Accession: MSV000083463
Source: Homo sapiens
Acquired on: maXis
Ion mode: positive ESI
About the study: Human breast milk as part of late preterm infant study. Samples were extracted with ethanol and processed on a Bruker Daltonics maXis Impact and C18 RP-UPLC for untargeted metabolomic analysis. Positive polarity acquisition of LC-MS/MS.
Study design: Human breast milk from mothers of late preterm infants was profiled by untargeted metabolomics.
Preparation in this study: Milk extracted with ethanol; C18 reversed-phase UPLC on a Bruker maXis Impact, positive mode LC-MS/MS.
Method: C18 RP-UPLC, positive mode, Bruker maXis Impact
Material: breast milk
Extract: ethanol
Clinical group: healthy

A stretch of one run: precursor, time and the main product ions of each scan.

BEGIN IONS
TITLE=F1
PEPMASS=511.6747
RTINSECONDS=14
331.0988 3
347.0954 3
365.1060 100
366.1086 13
367.1120 4
END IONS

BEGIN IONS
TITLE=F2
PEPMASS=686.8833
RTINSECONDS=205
119.0821 68
183.1508 44
195.0779 25
202.1205 24
211.1447 37
230.1145 100
282.1814 28
365.2076 49
572.3282 45
572.8318 33
END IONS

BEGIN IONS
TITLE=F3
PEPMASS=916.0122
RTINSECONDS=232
198.1228 6
226.1199 24
327.1662 6
328.1612 6
333.0593 6
345.1778 100
346.1806 16
436.2539 8
697.3820 8
780.4277 8
END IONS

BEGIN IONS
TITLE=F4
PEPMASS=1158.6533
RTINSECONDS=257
199.1817 73
227.1750 100
426.2385 36
784.9442 65
785.4417 48
862.4809 57
953.0363 41
1143.6517 79
1144.6587 50
1158.6504 54
END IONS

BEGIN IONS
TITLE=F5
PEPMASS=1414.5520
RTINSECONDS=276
183.1501 65
185.1653 36
211.1454 46
213.1605 53
310.2129 100
395.3031 31
423.2972 61
453.2470 34
552.3151 47
1414.5491 46
END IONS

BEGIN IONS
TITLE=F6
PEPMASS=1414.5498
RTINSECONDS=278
183.1496 54
185.1660 37
211.1442 40
213.1593 45
310.2133 100
354.1786 30
395.3023 27
423.2964 58
453.2448 34
552.3138 49
END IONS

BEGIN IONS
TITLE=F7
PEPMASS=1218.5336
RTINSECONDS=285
185.1282 100
226.1198 53
298.2141 50
354.1783 49
426.2370 51
572.3306 59
784.9452 57
785.4442 54
1143.6517 73
1144.6586 64
END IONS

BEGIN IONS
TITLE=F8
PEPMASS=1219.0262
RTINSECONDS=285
185.1296 79
298.2121 65
323.1747 56
354.1792 56
572.3301 67
784.9443 55
785.4435 47
862.4777 56
1143.6566 100
1144.6567 58
END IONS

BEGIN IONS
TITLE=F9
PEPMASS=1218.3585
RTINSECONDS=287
185.1297 82
298.2133 62
354.1760 50
426.2346 49
572.3307 55
784.9520 56
785.4459 57
862.4752 49
1143.6492 100
1144.6489 68
END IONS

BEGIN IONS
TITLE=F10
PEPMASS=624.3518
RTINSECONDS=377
337.2750 3
475.9940 2
477.9905 4
540.0067 11
558.0172 3
622.0294 100
END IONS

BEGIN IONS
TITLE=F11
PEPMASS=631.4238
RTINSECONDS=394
317.1802 36
318.1809 7
333.1563 3
335.1908 100
336.1942 22
337.1992 4
353.1169 2
353.2001 59
354.2036 19
595.4077 2
END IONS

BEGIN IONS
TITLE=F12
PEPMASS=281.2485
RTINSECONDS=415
149.0233 100
150.0243 10
239.1375 4
257.1445 8
275.1540 13
END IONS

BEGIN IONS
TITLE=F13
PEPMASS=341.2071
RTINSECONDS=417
227.0931 5
239.1323 6
257.1404 9
275.1520 23
293.1541 8
341.2081 100
END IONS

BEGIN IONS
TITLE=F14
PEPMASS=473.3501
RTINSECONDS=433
112.0290 27
149.0128 23
217.1274 67
223.0500 41
285.1743 35
303.1855 60
322.2281 100
322.7281 47
359.2120 52
377.2238 29
END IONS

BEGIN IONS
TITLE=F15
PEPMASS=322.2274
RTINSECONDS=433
112.0290 16
131.0032 61
149.0125 39
167.0245 20
223.0483 23
267.1633 19
285.1731 46
285.2407 9
303.1849 100
304.1922 12
END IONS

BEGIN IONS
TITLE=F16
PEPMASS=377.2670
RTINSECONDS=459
131.0012 12
149.0132 9
319.1933 10
320.1925 6
337.2059 33
338.2081 17
341.2010 5
377.2672 100
END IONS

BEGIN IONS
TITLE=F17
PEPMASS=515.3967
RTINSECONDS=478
112.0287 10
223.0497 18
231.1437 43
313.2061 19
331.2173 29
350.2587 100
350.7591 38
351.2626 11
387.2424 32
405.2522 12
END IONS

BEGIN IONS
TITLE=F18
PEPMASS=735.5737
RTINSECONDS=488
184.0746 83
185.0744 9
375.2391 4
379.2822 100
380.2865 14
END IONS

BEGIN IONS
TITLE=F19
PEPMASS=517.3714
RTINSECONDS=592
515.3892 17
517.3710 100
END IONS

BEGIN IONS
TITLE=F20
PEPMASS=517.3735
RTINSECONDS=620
515.3506 4
515.3886 24
517.3708 100
END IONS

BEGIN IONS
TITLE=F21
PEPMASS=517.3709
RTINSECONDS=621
515.3911 15
517.3730 100
END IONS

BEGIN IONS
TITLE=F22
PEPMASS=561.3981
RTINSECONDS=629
559.4194 17
561.3988 100
END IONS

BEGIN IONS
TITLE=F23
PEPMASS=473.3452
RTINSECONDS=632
471.3194 7
471.3685 17
473.3452 100
END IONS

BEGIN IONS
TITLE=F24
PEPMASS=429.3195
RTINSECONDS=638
163.1141 6
164.0838 6
165.0917 38
166.0950 8
205.1216 11
311.2996 6
427.3454 14
429.3197 100
END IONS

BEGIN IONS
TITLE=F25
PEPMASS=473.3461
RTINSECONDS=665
471.3247 8
471.3604 10
473.3446 100
END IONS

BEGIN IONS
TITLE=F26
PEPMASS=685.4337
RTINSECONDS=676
685.3126 2
685.4354 100
END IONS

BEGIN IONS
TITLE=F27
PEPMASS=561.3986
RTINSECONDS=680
559.4163 18
559.5204 4
561.3969 100
END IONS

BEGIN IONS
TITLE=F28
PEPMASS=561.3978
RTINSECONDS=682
559.2833 5
559.4150 18
559.5158 16
561.3978 100
END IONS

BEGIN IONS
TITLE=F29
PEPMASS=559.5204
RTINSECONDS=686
557.4369 3
559.5175 100
END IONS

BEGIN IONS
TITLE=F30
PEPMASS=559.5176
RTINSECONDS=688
559.3521 2
559.4129 5
559.5178 100
END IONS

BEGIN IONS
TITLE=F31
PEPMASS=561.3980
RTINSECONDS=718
559.4147 16
559.5172 9
561.3987 100
END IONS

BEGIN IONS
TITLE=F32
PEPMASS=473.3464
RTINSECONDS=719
471.3098 3
471.3649 12
473.3468 100
END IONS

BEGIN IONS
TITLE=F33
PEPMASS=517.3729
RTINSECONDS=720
515.3912 18
517.3718 100
END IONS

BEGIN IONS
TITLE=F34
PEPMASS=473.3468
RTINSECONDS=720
471.2771 3
471.3638 10
473.3467 100
END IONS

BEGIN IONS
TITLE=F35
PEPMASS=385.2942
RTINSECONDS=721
324.3293 15
383.2714 5
383.3119 13
385.2938 100
END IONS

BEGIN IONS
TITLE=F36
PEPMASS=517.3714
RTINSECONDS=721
515.3575 6
515.3937 12
517.3724 100
END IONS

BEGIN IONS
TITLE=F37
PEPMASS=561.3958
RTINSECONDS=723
559.4175 12
559.5193 5
561.4002 100
END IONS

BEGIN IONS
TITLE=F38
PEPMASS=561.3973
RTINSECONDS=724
558.4440 2
559.4218 14
559.5139 5
561.3983 100
END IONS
